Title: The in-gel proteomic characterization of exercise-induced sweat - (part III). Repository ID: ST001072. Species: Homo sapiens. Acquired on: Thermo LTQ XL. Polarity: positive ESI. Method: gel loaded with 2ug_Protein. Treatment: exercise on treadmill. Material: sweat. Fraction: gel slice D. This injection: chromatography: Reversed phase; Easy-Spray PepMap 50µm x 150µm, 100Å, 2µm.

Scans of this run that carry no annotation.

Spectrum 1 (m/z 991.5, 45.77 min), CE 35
977.0 11
976.3 14
974.6 54
973.6 100
972.6 19
963.6 50
956.5 12
947.7 12
946.3 23
896.5 12
892.6 16
878.6 55
877.8 15
876.6 11
871.4 14
805.5 10
763.4 10
664.2 12

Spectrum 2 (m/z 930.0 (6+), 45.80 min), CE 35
1205.4 97
1200.9 69
1183.4 41
1181.9 49
1161.9 56
1144.5 63
1138.3 52
1133.6 77
1037.4 41
998.9 78
960.9 96
915.4 45
911.2 37
907.2 92
903.6 67
882.4 57
858.6 65
758.5 100

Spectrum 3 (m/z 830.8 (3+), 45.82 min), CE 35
1203.5 8
1154.3 19
1153.6 19
1104.7 28
1104.1 30
1048.2 29
1047.6 38
991.3 100
955.7 82
882.6 13
882.0 18
799.5 8
782.6 10
769.5 12
644.4 9
635.8 8
581.3 11
510.4 8

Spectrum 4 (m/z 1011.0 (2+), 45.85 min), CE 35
1547.7 25
1434.7 65
1347.9 28
1276.6 76
1271.5 24
1253.6 29
1184.6 37
1113.5 67
1071.5 28
1053.6 34
993.6 47
992.8 73
953.1 75
950.7 62
864.5 25
838.4 55
837.4 100
750.5 96

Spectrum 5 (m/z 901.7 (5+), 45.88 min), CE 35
1144.4 30
1138.3 24
1110.8 23
1090.2 100
1062.0 38
1033.6 15
1000.9 12
972.7 15
968.4 18
961.6 20
889.4 14
882.4 40
881.6 13
875.3 17
870.1 22
858.5 35
854.0 24
846.7 13

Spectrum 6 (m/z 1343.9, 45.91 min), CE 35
1326.7 11
1325.6 22
1322.0 13
1317.9 25
1317.2 29
1288.0 48
1267.2 15
1266.4 19
1258.6 82
1230.8 10
1224.5 12
1217.3 100
1213.3 16
1180.3 12
1172.4 12
1168.3 20
1080.8 12
993.6 13

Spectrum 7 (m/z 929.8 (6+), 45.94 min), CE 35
1205.4 58
1200.8 53
1182.1 32
1161.7 24
1144.4 44
1138.3 54
1133.5 47
1110.5 26
998.6 27
968.5 27
960.8 37
915.4 40
906.9 100
903.5 86
896.5 30
858.5 46
854.2 32
758.5 60

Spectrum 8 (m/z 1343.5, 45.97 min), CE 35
1326.5 8
1322.2 8
1321.3 7
1318.1 20
1317.3 28
1288.4 29
1279.9 6
1267.4 14
1266.6 21
1259.8 5
1258.8 100
1255.2 10
1247.3 7
1218.4 10
1217.5 74
1213.6 6
1180.6 8
1168.8 6

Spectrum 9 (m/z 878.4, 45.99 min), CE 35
863.7 12
861.5 84
860.7 100
859.9 33
850.5 76
843.4 18
833.5 25
832.5 13
779.4 13
765.5 64
764.8 12
763.5 11
761.4 18
692.5 10
666.2 8
664.4 11
650.5 9
551.3 11

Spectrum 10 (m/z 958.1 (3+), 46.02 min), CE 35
1182.9 19
1158.6 27
1147.4 22
1144.0 19
1111.7 31
996.2 20
994.2 27
948.9 21
945.1 19
940.7 100
939.8 56
936.2 37
930.5 23
927.4 26
901.3 24
844.2 26
771.7 23
736.0 26

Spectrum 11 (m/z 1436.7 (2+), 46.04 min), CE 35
1986.9 8
1726.9 12
1542.9 7
1541.8 24
1471.9 27
1470.8 100
1419.8 10
1418.7 14
1403.7 7
1402.6 30
1385.8 12
1384.9 9
1368.8 7
1367.9 7
1366.8 9
1314.6 8
1217.8 20
1102.6 9

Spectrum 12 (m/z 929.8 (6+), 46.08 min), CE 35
1205.2 61
1200.9 58
1183.4 30
1182.3 24
1161.9 29
1144.3 57
1138.1 28
1133.6 41
1037.9 25
960.8 32
915.4 25
911.2 39
907.1 100
903.6 52
882.2 29
858.5 31
770.1 31
758.6 59

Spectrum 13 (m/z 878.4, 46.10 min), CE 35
861.5 96
860.4 100
857.1 8
850.5 66
849.8 10
843.5 13
833.5 16
779.3 18
765.5 51
764.9 17
763.5 11
761.3 15
749.5 9
748.4 8
692.3 10
664.4 10
650.4 8
551.3 9

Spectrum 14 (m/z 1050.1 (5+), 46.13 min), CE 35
1562.7 13
1289.7 35
1289.1 35
1280.5 19
1212.3 56
1208.1 20
1203.3 13
1190.4 17
1168.7 100
1035.5 15
1033.8 28
1032.3 23
1031.4 23
1026.8 14
1022.6 20
1016.7 27
932.6 13
569.3 19

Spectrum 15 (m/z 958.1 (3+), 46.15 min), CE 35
1470.8 40
1402.6 86
1331.6 38
1158.5 68
1145.1 32
1130.5 38
1113.9 66
1045.8 38
1008.7 31
941.7 79
940.5 69
933.9 34
927.0 93
923.3 39
881.5 38
771.6 34
736.0 100
534.4 50

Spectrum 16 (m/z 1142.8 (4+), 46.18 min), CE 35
1438.3 100
1437.3 34
1429.3 23
1259.0 32
1251.5 23
1201.9 52
1201.3 25
1126.7 27
1125.6 23
1116.0 21
1111.3 21
1045.6 32
959.1 39
953.5 23
951.4 23
932.5 28
848.3 20
836.9 25

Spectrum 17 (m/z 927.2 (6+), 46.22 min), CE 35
1296.8 28
1201.3 75
1196.8 30
1157.8 42
1144.4 42
1138.3 47
1129.9 67
1110.8 28
996.7 26
972.7 29
968.4 43
957.4 28
912.6 26
904.1 100
903.4 28
900.3 58
858.5 38
758.4 25

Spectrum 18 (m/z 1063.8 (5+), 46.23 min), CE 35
1378.3 10
1255.2 22
1234.4 23
1202.0 12
1201.2 69
1196.7 28
1183.8 14
1179.7 45
1157.9 100
1157.2 14
1129.4 22
1045.5 13
1034.1 31
1030.3 16
1027.0 22
1008.0 11
1004.4 11
951.7 11

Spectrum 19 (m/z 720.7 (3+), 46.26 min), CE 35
1007.5 100
998.8 19
830.1 27
709.9 16
706.3 23
704.6 24
703.1 32
702.1 23
692.6 22
661.1 20
654.9 19
628.1 26
607.3 15
606.6 25
546.3 16
461.4 29
460.8 19
348.1 16

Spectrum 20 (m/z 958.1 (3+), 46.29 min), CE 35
1402.7 100
1349.5 25
1331.7 40
1284.2 30
1258.7 25
1201.5 33
1170.0 36
1130.1 38
1113.8 43
941.4 55
940.4 39
937.1 41
927.1 46
771.5 48
736.1 88
727.2 28
647.3 24
534.4 35

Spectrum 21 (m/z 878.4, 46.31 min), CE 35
861.6 100
860.5 94
859.5 9
850.7 47
850.0 32
843.5 15
842.6 9
833.4 17
779.4 15
765.5 57
763.6 10
761.5 13
747.6 7
664.4 14
651.5 8
650.5 8
579.3 7
551.5 8

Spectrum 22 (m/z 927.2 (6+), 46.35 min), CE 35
1201.2 47
1182.2 23
1179.4 23
1144.2 35
1138.4 52
1129.6 58
1090.7 22
990.8 27
972.9 28
968.3 35
911.0 33
904.7 34
903.8 100
900.4 44
896.6 27
882.4 38
858.5 33
854.0 31

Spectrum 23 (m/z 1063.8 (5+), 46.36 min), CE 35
1430.2 11
1268.3 10
1259.6 23
1234.3 19
1201.1 89
1196.4 15
1184.7 10
1183.5 11
1179.5 71
1157.9 100
1129.5 23
1045.6 22
1037.8 15
1033.9 35
1031.7 11
1030.4 12
1026.6 18
953.4 12

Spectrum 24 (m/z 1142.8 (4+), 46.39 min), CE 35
1439.1 23
1438.2 100
1437.4 49
1258.9 27
1251.3 27
1213.2 28
1202.1 34
1201.4 55
1126.9 25
1124.5 24
1111.0 30
1084.8 24
1045.7 39
959.3 36
951.4 32
932.6 37
845.5 27
758.5 24

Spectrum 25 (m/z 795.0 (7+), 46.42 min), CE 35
973.2 40
957.5 51
926.9 56
907.2 40
903.9 76
878.5 43
858.6 83
853.9 39
780.8 40
780.1 100
778.7 70
777.4 68
771.3 51
762.6 45
758.4 58
753.3 62
750.6 62
379.8 43

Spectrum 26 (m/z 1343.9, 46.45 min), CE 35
1328.3 14
1326.2 39
1325.3 15
1322.1 35
1318.0 26
1317.2 33
1312.6 23
1288.4 39
1281.5 11
1280.2 13
1266.9 24
1258.9 100
1255.4 15
1225.5 16
1218.0 54
1217.2 69
1089.8 11
1034.7 16

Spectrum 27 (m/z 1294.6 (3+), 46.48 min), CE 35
1854.9 23
1854.3 27
1845.5 7
1798.1 12
1785.8 10
1733.5 13
1676.9 17
1493.5 100
1484.8 26
1484.2 9
1454.0 9
1363.4 7
1276.7 13
1262.4 7
958.5 11
897.5 26
893.6 8
880.4 18

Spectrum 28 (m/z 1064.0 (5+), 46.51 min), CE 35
1202.4 12
1201.3 100
1196.6 12
1179.5 42
1175.6 12
1157.8 69
1154.0 13
1129.1 12
1050.2 14
1046.3 23
1045.5 14
1035.3 12
1034.2 35
1032.2 22
1028.4 13
1027.1 14
1004.2 14
953.3 12

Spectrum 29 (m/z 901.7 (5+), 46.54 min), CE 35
1144.7 22
1138.8 22
1111.1 15
1110.3 14
1090.7 100
1090.1 48
1062.4 37
1033.8 24
1001.2 22
968.7 19
961.6 25
886.5 14
882.4 35
875.1 15
870.8 17
870.0 13
858.6 27
854.3 17

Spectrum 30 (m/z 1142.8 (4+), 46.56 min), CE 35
1438.6 58
1437.7 100
1429.1 31
1332.3 33
1289.1 33
1213.0 31
1201.6 75
1175.6 28
1127.4 27
1126.6 25
1111.1 26
1084.8 27
1045.7 46
1008.9 29
958.9 27
951.1 28
932.6 44
758.5 27

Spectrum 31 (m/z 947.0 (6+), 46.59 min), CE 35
1506.6 38
1261.5 84
1223.5 50
1168.6 49
1138.7 67
1083.1 89
934.5 100
930.6 42
929.7 81
928.5 97
903.4 46
867.9 59
842.7 52
809.6 41
803.2 68
796.2 38
653.6 44
389.2 39

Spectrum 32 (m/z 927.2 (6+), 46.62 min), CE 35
1201.4 100
1196.9 38
1182.1 36
1179.6 34
1158.0 43
1144.5 44
1138.5 45
1129.7 44
1110.7 30
972.8 34
968.6 45
957.7 40
904.0 64
900.4 51
882.2 29
858.6 37
780.0 36
758.4 35

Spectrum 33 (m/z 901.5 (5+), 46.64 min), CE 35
1144.5 20
1143.8 19
1138.8 17
1110.6 21
1090.3 100
1062.0 59
1001.0 19
964.0 15
961.5 47
885.8 18
883.5 19
882.2 49
878.3 23
875.5 16
871.4 21
870.3 28
858.4 24
854.1 25

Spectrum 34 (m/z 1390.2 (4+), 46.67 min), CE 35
1670.8 45
1632.9 90
1594.5 100
1588.9 32
1562.0 43
1561.1 74
1557.1 34
1523.6 42
1480.7 75
1438.9 31
1437.6 62
1375.0 36
1343.6 53
1316.1 61
1201.9 58
1201.3 32
951.4 39
932.6 31

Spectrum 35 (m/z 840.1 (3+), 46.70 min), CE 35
1253.8 14
1195.0 33
1194.2 21
1145.9 31
1141.6 13
1140.6 26
1065.8 29
1049.4 17
1030.3 19
965.7 12
908.3 12
898.5 19
867.3 13
796.8 100
785.5 25
764.4 23
574.9 14
413.2 14

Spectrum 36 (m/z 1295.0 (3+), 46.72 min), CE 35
1733.3 38
1665.9 36
1628.1 58
1531.0 39
1506.1 63
1493.3 100
1422.4 41
1408.8 38
1355.2 40
1324.8 33
1277.4 50
1276.5 87
1239.9 30
1237.9 36
1221.4 40
1157.7 32
1020.5 31
726.5 41

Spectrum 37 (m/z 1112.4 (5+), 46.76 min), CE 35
1437.7 45
1343.6 44
1281.9 58
1253.2 55
1251.2 23
1225.0 100
1220.4 22
1201.9 51
1196.8 38
1196.1 39
1171.3 51
1053.3 63
1049.8 23
1045.7 30
959.1 55
951.4 38
932.5 36
758.5 27

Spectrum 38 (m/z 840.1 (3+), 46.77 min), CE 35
1253.8 18
1195.0 19
1194.3 32
1166.6 16
1146.3 27
1145.6 25
1141.7 15
1140.6 28
1065.9 42
1049.5 16
1030.6 32
965.8 15
898.5 19
822.4 17
810.8 20
796.8 100
785.5 24
764.5 20

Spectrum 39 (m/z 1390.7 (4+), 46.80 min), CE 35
1829.8 36
1670.9 46
1632.9 67
1627.2 40
1594.7 38
1588.9 36
1561.3 62
1556.1 49
1523.6 74
1505.7 43
1480.8 92
1438.4 61
1437.6 100
1343.4 61
1334.5 43
1316.1 46
1201.6 78
1045.6 46

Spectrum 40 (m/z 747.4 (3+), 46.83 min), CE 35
1028.3 10
1027.5 17
971.2 61
962.3 15
939.4 6
906.7 100
833.3 27
824.5 11
769.0 5
735.5 7
730.2 5
726.3 11
724.0 8
712.5 14
686.2 6
685.6 74
679.8 7
673.6 6

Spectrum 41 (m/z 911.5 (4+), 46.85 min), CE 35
1266.0 8
1258.3 17
1208.9 26
1208.2 9
1152.3 17
1111.5 11
955.4 100
943.6 8
893.4 8
877.9 10
875.6 10
862.9 9
854.2 12
839.4 17
838.7 7
808.3 7
806.0 9
780.4 49

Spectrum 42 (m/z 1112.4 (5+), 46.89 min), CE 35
1437.6 55
1343.9 46
1335.0 39
1282.3 38
1281.6 44
1253.5 76
1225.6 65
1224.9 84
1201.7 100
1196.2 70
1171.9 48
1171.2 43
1053.4 74
1045.7 45
959.6 52
958.8 41
951.5 42
932.6 38

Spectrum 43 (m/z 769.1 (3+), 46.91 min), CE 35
1087.7 8
1076.6 2
1052.4 28
1002.8 71
947.6 3
946.3 100
865.7 5
864.8 85
751.6 3
750.7 8
740.9 3
701.9 12
631.3 5
578.3 9
550.2 5
532.7 2
415.0 4
302.1 6

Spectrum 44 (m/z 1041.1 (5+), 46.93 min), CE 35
1274.6 17
1235.6 17
1208.9 17
1205.3 44
1201.5 71
1200.8 54
1196.9 17
1196.2 17
1162.2 27
1157.7 100
1129.3 20
1024.6 31
1023.5 39
1022.2 21
1021.0 18
1017.7 17
1007.2 18
990.9 32

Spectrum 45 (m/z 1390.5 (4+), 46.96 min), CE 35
1670.3 40
1632.7 50
1626.9 41
1594.8 61
1589.7 42
1561.8 85
1557.3 37
1524.1 39
1518.1 45
1506.0 55
1481.3 100
1480.4 47
1438.5 57
1437.6 80
1343.6 41
1316.2 43
1201.6 57
951.4 52

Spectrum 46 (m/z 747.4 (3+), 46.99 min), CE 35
1027.8 35
971.3 74
962.3 20
907.1 54
906.5 92
874.7 11
833.7 8
833.1 34
769.0 23
735.7 20
729.3 15
726.2 17
724.1 11
712.8 33
685.6 100
685.0 13
648.0 11
383.1 8

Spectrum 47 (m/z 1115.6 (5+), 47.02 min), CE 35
1446.1 16
1343.9 17
1285.9 21
1266.0 16
1257.3 19
1229.1 45
1212.9 24
1209.7 16
1201.8 13
1200.4 22
1184.4 14
1159.5 16
1103.4 100
1099.6 94
1056.3 19
964.3 17
958.7 14
943.1 17

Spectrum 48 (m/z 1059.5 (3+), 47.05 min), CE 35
1737.8 28
1622.8 24
1554.9 13
1475.4 9
1439.6 14
1409.7 11
1404.6 21
1084.1 55
1045.1 10
1041.5 14
1010.7 100
887.0 10
851.5 16
777.8 9
738.3 13
720.5 16
702.7 10
505.8 12

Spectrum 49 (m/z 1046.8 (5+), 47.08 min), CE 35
1212.6 23
1209.1 22
1208.1 100
1204.0 52
1186.7 50
1169.2 18
1165.6 14
1164.9 71
1136.6 20
1030.4 18
1029.4 84
1028.6 68
1016.9 41
1011.6 16
1003.7 22
1002.6 15
998.8 15
980.5 23

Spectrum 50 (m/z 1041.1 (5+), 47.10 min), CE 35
1300.5 28
1205.9 37
1205.2 46
1201.5 100
1200.8 83
1196.5 28
1186.9 29
1161.7 25
1157.8 83
1134.6 34
1129.7 28
1024.8 81
1023.4 51
1020.4 87
1005.3 26
984.2 39
967.6 27
927.3 27

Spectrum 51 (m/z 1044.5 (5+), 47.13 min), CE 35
1281.3 100
1280.5 32
1272.0 68
1208.9 85
1205.2 56
1204.3 27
1199.5 29
1187.1 27
1183.0 31
1027.4 41
1026.6 39
1025.8 47
1016.4 28
1010.4 30
998.6 38
997.4 55
984.2 25
569.4 58

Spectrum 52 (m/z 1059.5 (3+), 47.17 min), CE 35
1737.7 22
1622.7 24
1554.8 15
1475.6 17
1439.8 14
1409.7 13
1404.8 30
1141.7 7
1084.2 47
1041.7 8
1010.7 100
935.4 10
887.0 9
777.9 8
738.3 16
720.5 18
702.8 8
505.8 19

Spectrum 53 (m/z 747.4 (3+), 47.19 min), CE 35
1090.2 6
1027.8 31
971.7 27
970.9 27
962.4 14
939.5 10
906.6 100
833.1 27
824.6 6
769.2 7
735.7 14
729.1 10
726.1 8
713.1 7
712.4 11
685.6 85
679.6 9
673.6 11

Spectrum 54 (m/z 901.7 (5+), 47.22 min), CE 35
1208.9 36
1144.1 60
1110.3 23
1090.1 100
1061.8 27
1028.5 22
996.7 40
961.5 24
888.4 24
883.5 25
882.8 24
882.0 25
877.9 23
870.1 80
858.4 40
853.4 21
847.2 27
787.8 35

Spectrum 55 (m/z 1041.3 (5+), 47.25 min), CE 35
1219.0 38
1205.5 33
1201.7 39
1200.9 67
1196.8 64
1184.0 36
1157.9 38
1028.9 34
1026.0 31
1024.9 100
1024.2 49
1023.0 50
1020.6 41
1019.8 79
1015.7 38
1014.0 35
972.8 28
965.1 34

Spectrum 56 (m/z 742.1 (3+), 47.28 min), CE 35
1077.3 8
1019.8 43
963.6 24
963.0 53
901.0 8
899.1 47
898.5 100
833.3 36
769.8 8
768.9 12
724.5 13
723.4 18
720.5 8
714.6 8
712.7 11
680.2 48
628.6 8
411.2 14

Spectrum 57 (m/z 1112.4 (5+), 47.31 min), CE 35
1437.8 56
1344.1 45
1334.7 40
1282.0 63
1253.4 72
1225.5 70
1224.8 100
1220.9 47
1201.7 92
1196.6 78
1171.8 52
1171.1 38
1053.5 91
1045.6 40
959.3 67
953.6 27
951.4 52
932.5 33

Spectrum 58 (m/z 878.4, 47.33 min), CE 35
863.8 8
861.4 100
860.4 93
850.7 56
850.0 21
843.5 13
842.7 7
833.5 19
832.5 7
779.3 10
765.6 42
764.8 16
763.5 9
761.3 14
747.3 7
692.4 11
664.5 11
551.3 9

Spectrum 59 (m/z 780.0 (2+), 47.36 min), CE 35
1045.7 48
933.7 18
932.6 64
845.5 18
771.1 20
763.4 23
762.4 100
761.4 62
758.4 31
751.5 27
666.5 25
664.4 30
658.0 23
627.5 19
601.5 25
551.3 25
514.4 33
480.2 20

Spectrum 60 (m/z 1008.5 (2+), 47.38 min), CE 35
1314.9 22
1240.7 32
1202.8 21
1201.7 69
1084.6 30
1046.8 20
1045.6 53
991.9 25
991.0 20
972.7 18
971.5 45
951.5 97
942.9 20
933.6 20
932.6 61
845.5 21
836.8 100
758.5 26

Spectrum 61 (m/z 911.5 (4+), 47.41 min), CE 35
1432.5 8
1294.1 8
1266.5 6
1259.0 10
1258.2 11
1209.0 29
1152.8 14
1152.1 11
1128.5 8
1057.6 11
955.6 100
954.9 7
943.5 8
893.4 7
862.8 12
839.4 22
806.3 7
780.5 42

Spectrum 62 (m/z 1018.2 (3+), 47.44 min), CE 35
1440.1 33
1404.5 42
1347.5 47
1290.4 26
1289.7 40
1233.2 30
1169.7 52
1169.1 29
1160.8 30
1112.8 41
1104.3 29
1056.0 44
1047.5 28
942.6 100
829.5 63
716.5 68
588.4 34
475.3 33

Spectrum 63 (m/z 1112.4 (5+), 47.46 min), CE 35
1438.5 26
1437.7 34
1344.4 24
1343.5 35
1334.5 23
1282.0 43
1259.0 23
1253.8 30
1253.0 28
1225.3 100
1220.6 29
1201.9 32
1196.3 51
1172.0 23
1171.4 27
1053.3 49
959.0 48
836.8 25

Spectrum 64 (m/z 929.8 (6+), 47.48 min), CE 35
1205.3 100
1200.8 79
1182.0 46
1161.8 40
1144.2 59
1138.5 64
1133.4 69
998.5 31
972.9 33
960.7 94
913.5 32
912.5 54
911.4 43
907.1 77
903.5 62
882.1 33
858.6 69
758.5 85

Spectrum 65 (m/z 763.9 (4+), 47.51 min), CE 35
1233.4 33
1112.6 41
999.6 86
950.2 38
942.7 32
898.8 33
860.4 35
854.1 34
746.5 100
745.5 69
716.4 60
711.4 37
691.5 64
677.5 39
650.7 42
648.5 40
588.5 35
475.3 41

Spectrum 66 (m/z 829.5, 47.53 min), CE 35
812.5 48
811.5 42
810.5 13
795.4 18
794.5 18
752.2 8
655.3 11
638.3 6
588.4 7
571.4 9
567.2 11
525.3 7
475.4 8
458.3 7
360.2 100
343.4 17
342.7 6
325.4 7

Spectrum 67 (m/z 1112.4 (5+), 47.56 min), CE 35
1438.1 54
1344.1 47
1282.0 61
1259.0 29
1253.2 47
1225.6 49
1224.9 100
1221.1 30
1202.0 55
1196.3 59
1172.0 34
1171.3 36
1053.6 46
1053.0 40
1045.7 32
959.2 50
953.5 30
932.6 32

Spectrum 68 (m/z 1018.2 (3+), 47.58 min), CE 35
1440.1 39
1404.4 36
1347.5 47
1290.4 44
1289.7 45
1281.1 27
1233.1 34
1169.8 34
1169.2 40
1160.5 31
1104.0 33
1056.1 70
1047.8 29
942.7 100
829.5 62
716.4 71
588.5 35
475.2 34

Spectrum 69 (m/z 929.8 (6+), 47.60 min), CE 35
1205.5 100
1200.9 47
1182.0 35
1161.9 42
1144.4 55
1138.2 42
1133.6 71
1111.0 34
999.0 31
960.9 63
907.1 75
903.5 67
896.5 26
882.3 42
858.7 53
854.2 31
770.1 26
758.5 86

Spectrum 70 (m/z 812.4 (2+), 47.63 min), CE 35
1449.6 27
1378.6 28
1262.8 16
1215.6 41
1149.6 67
1092.5 26
1086.6 33
961.5 58
923.6 61
794.5 16
793.5 12
792.4 10
705.4 31
701.5 100
663.4 21
538.3 47
409.3 28
362.1 7

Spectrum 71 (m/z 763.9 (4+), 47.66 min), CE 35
1233.4 37
1112.8 75
1104.0 41
1056.1 45
999.8 46
950.2 46
942.7 49
836.6 58
829.5 45
746.4 37
745.7 39
742.2 74
736.6 37
716.5 91
711.5 49
691.2 45
588.3 100
475.2 78

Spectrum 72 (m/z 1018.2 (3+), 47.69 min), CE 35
1440.0 33
1404.5 46
1347.4 50
1289.7 34
1281.1 32
1233.4 43
1169.8 31
1169.2 39
1160.5 35
1104.0 29
1056.6 23
1056.0 45
1047.4 28
942.6 100
829.5 53
716.4 62
588.4 32
475.3 34

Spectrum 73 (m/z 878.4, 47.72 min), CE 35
861.5 91
860.6 100
859.9 27
850.6 60
849.9 16
843.5 17
835.9 11
833.5 25
831.5 8
779.4 13
765.6 49
764.8 15
763.6 11
761.4 15
692.5 10
664.3 13
650.5 8
551.2 10

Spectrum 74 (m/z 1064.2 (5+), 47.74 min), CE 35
1438.1 32
1332.9 38
1202.2 35
1201.1 52
1165.9 28
1158.7 30
1157.8 83
1049.4 32
1048.5 28
1047.6 27
1046.6 56
1045.7 100
1037.2 40
1034.0 37
1031.9 32
1002.2 28
958.7 35
845.7 31
